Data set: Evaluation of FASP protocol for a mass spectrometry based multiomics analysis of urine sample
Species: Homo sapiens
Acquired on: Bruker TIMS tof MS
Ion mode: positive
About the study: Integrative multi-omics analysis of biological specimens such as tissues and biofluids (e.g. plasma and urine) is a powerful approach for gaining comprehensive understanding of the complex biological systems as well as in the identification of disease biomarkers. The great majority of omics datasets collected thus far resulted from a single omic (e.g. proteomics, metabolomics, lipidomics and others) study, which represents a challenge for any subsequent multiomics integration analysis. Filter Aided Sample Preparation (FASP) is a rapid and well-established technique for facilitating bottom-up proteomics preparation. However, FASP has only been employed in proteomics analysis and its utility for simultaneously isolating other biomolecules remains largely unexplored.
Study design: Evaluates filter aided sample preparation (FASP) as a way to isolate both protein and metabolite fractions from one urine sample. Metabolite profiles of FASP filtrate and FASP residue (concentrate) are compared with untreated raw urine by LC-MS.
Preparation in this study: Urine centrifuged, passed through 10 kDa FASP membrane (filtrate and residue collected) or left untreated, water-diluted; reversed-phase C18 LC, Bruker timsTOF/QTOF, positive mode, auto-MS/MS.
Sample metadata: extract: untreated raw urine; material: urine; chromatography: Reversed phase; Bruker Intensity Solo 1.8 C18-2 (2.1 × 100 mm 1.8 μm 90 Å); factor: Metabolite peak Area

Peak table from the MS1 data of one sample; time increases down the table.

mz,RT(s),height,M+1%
88.038,284,7.1e3,-
199.105,284,5.5e3,14
316.109,284,4.5e3,18
80.048,284,4.5e3,-
84.043,284,3.2e3,-
137.044,284,3.0e3,-
46.064,284,2.9e3,-
67.041,284,2.9e3,-
157.095,284,2.8e3,-
164.079,284,2.7e3,-
122.024,284,2.6e3,-
314.120,284,2.4e3,-
152.055,284,2.3e3,-
51.022,284,2.3e3,-
285.050,284,2.2e3,-
53.001,284,2.1e3,-
78.033,284,2.1e3,-
65.038,284,2.1e3,-
220.061,285,9.7e3,12
175.105,285,5.1e3,-
314.076,285,2.8e3,-
152.030,285,2.4e3,-
284.095,285,1.9e3,-
240.121,285,1.8e3,-
188.126,285,1.7e3,-
304.172,285,1.7e3,-
302.203,286,7.9e3,21
517.247,286,2.6e3,36
310.172,286,2.6e3,-
289.082,286,2.6e3,-
343.084,286,2.3e3,-
237.120,286,2.3e3,-
473.218,286,1.8e3,-
228.084,286,1.8e3,-
312.113,286,1.8e3,-
130.048,286,8.2e3,9
242.042,286,5.8e3,14
224.125,286,4.8e3,17
301.135,286,4.6e3,-
292.099,286,3.5e3,-
251.147,286,3.4e3,-
243.094,286,2.4e3,-
224.089,286,1.7e3,-
42.033,287,4.0e3,-
402.171,287,3.2e3,25
223.105,287,2.8e3,-
177.100,287,1.8e3,-
195.110,287,6.6e3,8
187.105,287,3.5e3,-
342.114,287,2.6e3,30
283.125,287,2.4e3,-
536.166,287,2.3e3,36
483.115,287,1.9e3,-
72.080,288,6.0e3,-
61.039,288,5.1e3,-
297.140,288,3.7e3,22
187.055,288,3.6e3,-
251.147,288,3.4e3,-
160.073,288,1.8e3,-
547.132,288,6.6e3,29
226.115,288,6.4e3,-
196.142,288,5.4e3,-
173.053,288,5.3e3,-
244.126,288,4.7e3,-
297.141,288,4.2e3,-
118.085,288,4.0e3,-
140.044,288,3.4e3,-
148.037,288,3.1e3,-
169.131,288,2.8e3,-
166.048,288,2.6e3,-
729.175,288,2.6e3,38
213.121,288,2.4e3,-
512.098,288,2.0e3,-
166.023,288,1.8e3,-
456.203,288,1.8e3,-
212.089,289,7.4e3,15
558.244,289,4.7e3,64
750.661,289,4.5e3,121
264.086,289,4.4e3,-
240.084,289,3.6e3,16
56.049,289,3.5e3,-
348.135,289,2.6e3,-
153.039,289,2.1e3,-
165.073,289,2.1e3,-
425.197,289,2.0e3,-
300.053,290,4.7e3,-
303.187,290,3.7e3,20
127.085,290,3.5e3,-
195.063,290,3.1e3,-
298.037,290,1.9e3,-
153.053,290,1.7e3,-
150.053,290,7.1e3,12
348.064,290,6.5e3,20
316.093,290,3.6e3,16
293.110,290,2.6e3,-
60.044,290,2.6e3,-
181.095,290,2.4e3,-
197.090,290,2.0e3,-
358.144,290,1.8e3,39
651.158,291,8.4e3,37
128.069,291,7.4e3,-
173.090,291,7.4e3,9
162.020,291,6.4e3,-
504.187,291,6.2e3,25
301.172,291,5.7e3,18
243.069,291,5.0e3,20
517.234,291,2.9e3,-
516.981,291,2.2e3,54
254.108,291,9.5e3,13
549.239,291,8.1e3,50
322.102,291,6.2e3,14
484.160,291,6.2e3,28
125.069,291,3.7e3,-
58.064,291,3.5e3,-
361.134,291,2.6e3,19
322.035,291,2.2e3,-
160.095,291,2.1e3,-
214.116,291,2.1e3,-
341.079,291,2.1e3,-
265.082,292,6.1e3,16
361.167,292,5.9e3,-
166.070,292,5.7e3,-
283.136,292,3.1e3,-
194.101,292,3.0e3,-
434.134,292,2.8e3,-
271.071,292,2.7e3,-
246.149,292,2.2e3,-
643.083,292,1.8e3,-
304.097,293,7.4e3,17
318.150,293,3.2e3,-
451.114,293,2.8e3,41
267.167,293,2.4e3,-
156.136,293,2.2e3,-
182.126,293,6.3e3,16
132.064,293,4.0e3,-
547.856,293,2.7e3,67
345.124,293,2.0e3,-
575.186,294,6.6e3,29
300.072,294,3.4e3,-
263.146,294,2.2e3,-
821.281,294,1.9e3,52
282.141,294,7.6e3,-
538.120,294,7.1e3,21
285.152,294,7.1e3,20
86.095,294,6.9e3,-
204.063,294,4.6e3,-
167.042,294,3.9e3,-
221.089,294,3.3e3,-
403.224,294,2.9e3,-
256.173,294,2.7e3,-
287.121,294,2.3e3,-
397.177,294,2.1e3,33
281.096,294,1.9e3,-
198.059,294,1.7e3,-
413.136,294,1.7e3,-
57.033,294,1.7e3,-
293.071,295,5.2e3,16
172.094,295,4.4e3,-
210.073,295,4.0e3,-
285.050,295,3.2e3,-
343.145,295,3.1e3,-
346.050,295,3.1e3,-
55.017,295,2.1e3,-
383.187,296,3.5e3,-
42.033,296,3.5e3,-
195.074,296,2.7e3,-
339.173,296,2.7e3,-
215.136,296,2.5e3,-
144.100,296,2.4e3,-
218.045,296,2.4e3,-
133.048,296,2.4e3,-
380.142,296,2.2e3,29
222.072,296,1.9e3,-
549.160,296,1.9e3,-
328.183,296,1.8e3,-
200.089,296,6.4e3,10
242.042,296,5.0e3,-
226.141,296,4.9e3,14
348.112,296,2.6e3,-
308.112,296,2.5e3,-
513.125,296,2.4e3,-
218.099,296,2.3e3,-
513.233,296,2.3e3,-
341.068,296,1.8e3,-
364.105,296,1.8e3,-
226.066,296,1.8e3,-
683.642,297,4.3e3,95
302.156,297,3.9e3,-
361.098,297,3.4e3,32
512.983,297,3.0e3,59
447.118,297,2.3e3,-
189.036,297,2.3e3,-
201.121,297,1.8e3,-
273.141,297,1.8e3,-
152.030,297,1.8e3,-
150.028,297,4.5e3,-
541.120,297,3.1e3,-
304.146,297,2.6e3,-
525.126,297,2.5e3,27
693.973,297,2.4e3,99
789.332,297,2.3e3,80
403.014,297,1.9e3,-
204.084,298,7.1e3,12
436.180,298,5.0e3,25
55.028,298,3.9e3,-
199.080,298,3.7e3,-
69.044,298,3.6e3,-
144.063,298,3.0e3,-
67.028,298,2.9e3,-
224.089,298,2.8e3,-
433.140,298,2.7e3,-
380.107,298,2.5e3,-
268.162,298,2.0e3,-
713.179,298,1.9e3,39
895.220,298,1.9e3,-
130.048,299,6.1e3,-
262.161,299,5.2e3,18
183.110,299,4.3e3,-
531.138,299,4.1e3,23
69.007,299,3.5e3,-
515.143,299,3.4e3,34
342.161,299,3.1e3,-
205.030,299,3.1e3,-
1077.266,299,1.9e3,-
220.061,299,4.2e3,-
269.146,299,3.2e3,17
547.132,299,2.6e3,27
339.114,299,2.5e3,-
357.125,300,6.9e3,21
267.130,300,4.3e3,25
451.125,300,1.9e3,-
338.083,300,1.9e3,-
46.065,300,1.9e3,-
330.144,300,1.7e3,-
155.054,300,4.4e3,-
252.086,300,3.3e3,-
456.718,300,2.9e3,64
282.116,300,2.1e3,-
299.156,300,1.8e3,-
126.028,300,1.8e3,-
271.125,300,1.7e3,-
375.219,301,6.1e3,19
329.166,301,6.0e3,18
468.190,301,5.2e3,31
281.146,301,4.8e3,17
334.156,301,4.5e3,17
420.144,301,3.9e3,21
53.013,301,2.6e3,-
289.172,301,2.6e3,-
313.171,301,2.4e3,-
269.109,302,5.7e3,-
724.323,302,5.2e3,133
255.141,302,3.4e3,-
316.129,302,3.0e3,-
389.125,302,2.9e3,27
133.048,302,2.2e3,-
283.125,302,2.1e3,-
307.061,302,1.9e3,-
231.077,302,1.8e3,-
376.087,302,6.6e3,15
300.139,302,2.9e3,37
73.028,302,1.8e3,-
184.094,303,4.1e3,-
651.217,303,2.2e3,-
210.110,303,1.8e3,-
263.093,303,1.8e3,-
239.097,303,5.9e3,-
303.187,303,4.1e3,-
112.074,303,2.4e3,-
209.126,304,7.1e3,20
331.092,304,4.6e3,-
374.133,304,4.0e3,-
595.214,304,3.4e3,32
366.127,304,2.5e3,-
344.176,304,1.9e3,-
664.248,305,7.4e3,29
149.044,305,5.7e3,-
209.089,305,4.4e3,-
567.306,305,2.4e3,30
448.150,305,1.9e3,-
336.117,305,3.5e3,-
84.080,305,3.5e3,-
277.081,305,3.0e3,-
85.027,305,2.8e3,-
197.041,305,2.7e3,-
218.136,305,2.7e3,-
229.094,305,2.3e3,-
349.135,306,6.0e3,-
91.053,306,5.9e3,-
462.130,306,4.0e3,31
372.171,306,3.5e3,28
69.044,306,3.4e3,-
192.063,306,3.4e3,-
331.124,306,3.2e3,-
230.078,306,2.4e3,-
94.064,306,2.2e3,-
367.686,306,1.9e3,-
296.156,306,1.7e3,-
203.079,306,9.5e3,-
324.097,306,7.6e3,22
355.082,306,6.5e3,25
332.131,306,6.3e3,21
350.122,306,5.0e3,23
171.085,306,4.9e3,-
271.104,306,4.2e3,23
333.101,306,4.0e3,-
200.125,306,3.2e3,-
156.062,306,3.1e3,-
733.283,306,2.8e3,58
260.055,306,2.2e3,-
332.108,306,2.1e3,-
328.098,306,1.8e3,-
407.223,306,1.7e3,-
664.226,307,3.6e3,49
278.066,307,3.4e3,-
65.038,307,1.9e3,-
77.038,307,8.7e3,-
53.001,307,5.6e3,-
79.053,307,4.2e3,-
383.126,307,3.4e3,29
350.097,307,3.2e3,-
238.104,307,2.3e3,-
93.068,307,2.3e3,-
65.001,307,1.8e3,-
649.238,308,4.7e3,34
212.089,308,3.6e3,-
243.167,308,3.2e3,-
338.166,308,2.8e3,-
362.151,308,2.7e3,25
275.066,308,2.6e3,-
332.075,308,2.4e3,-
319.170,308,2.3e3,28
482.160,308,2.0e3,-
222.076,308,1.9e3,-
523.184,308,1.7e3,-
434.138,309,8.8e3,23
229.115,309,7.8e3,12
276.177,309,6.8e3,18
251.097,309,6.1e3,-
366.172,309,2.8e3,-
242.074,309,2.8e3,-
254.135,309,2.2e3,-
369.124,309,2.0e3,-
635.280,309,1.8e3,76
285.141,309,8.7e3,14
385.167,309,3.3e3,22
398.144,309,3.3e3,21
292.161,309,2.9e3,-
290.177,309,2.8e3,-
282.116,309,2.6e3,-
532.183,309,1.9e3,45
661.793,310,5.5e3,62
163.084,310,3.6e3,-
278.109,310,3.0e3,-
204.063,310,2.5e3,-
114.064,310,2.0e3,-
269.146,310,1.8e3,-
299.113,310,8.3e3,-
305.081,310,6.2e3,14
293.146,310,4.9e3,32
580.203,310,3.8e3,26
316.219,311,9.4e3,19
334.156,311,4.3e3,18
261.085,311,3.2e3,-
288.177,311,2.7e3,29
587.174,311,2.0e3,-
301.074,312,7.8e3,12
375.182,312,7.8e3,19
726.823,312,7.4e3,61
297.140,312,5.4e3,-
169.033,312,5.2e3,-
137.043,312,4.0e3,-
375.135,312,4.0e3,26
262.088,312,3.5e3,-
269.109,312,3.4e3,17
176.068,312,3.3e3,-
320.176,312,3.2e3,-
436.121,312,2.9e3,-
417.120,312,2.3e3,-
417.097,312,1.8e3,-
244.078,312,1.7e3,-
342.114,312,1.7e3,-
211.105,313,6.7e3,15
292.098,313,6.6e3,-
81.032,313,4.1e3,-
291.095,313,3.4e3,-
360.124,313,2.4e3,30
266.065,313,2.4e3,-
252.029,313,1.9e3,-
310.125,313,1.8e3,-
389.150,313,1.8e3,-
330.115,313,1.7e3,-
314.081,313,5.1e3,13
116.069,313,5.1e3,-
496.186,313,2.5e3,34
281.103,313,2.2e3,-
264.087,313,2.2e3,-
244.117,313,1.9e3,-
244.609,313,1.8e3,-
55.028,314,8.1e3,-
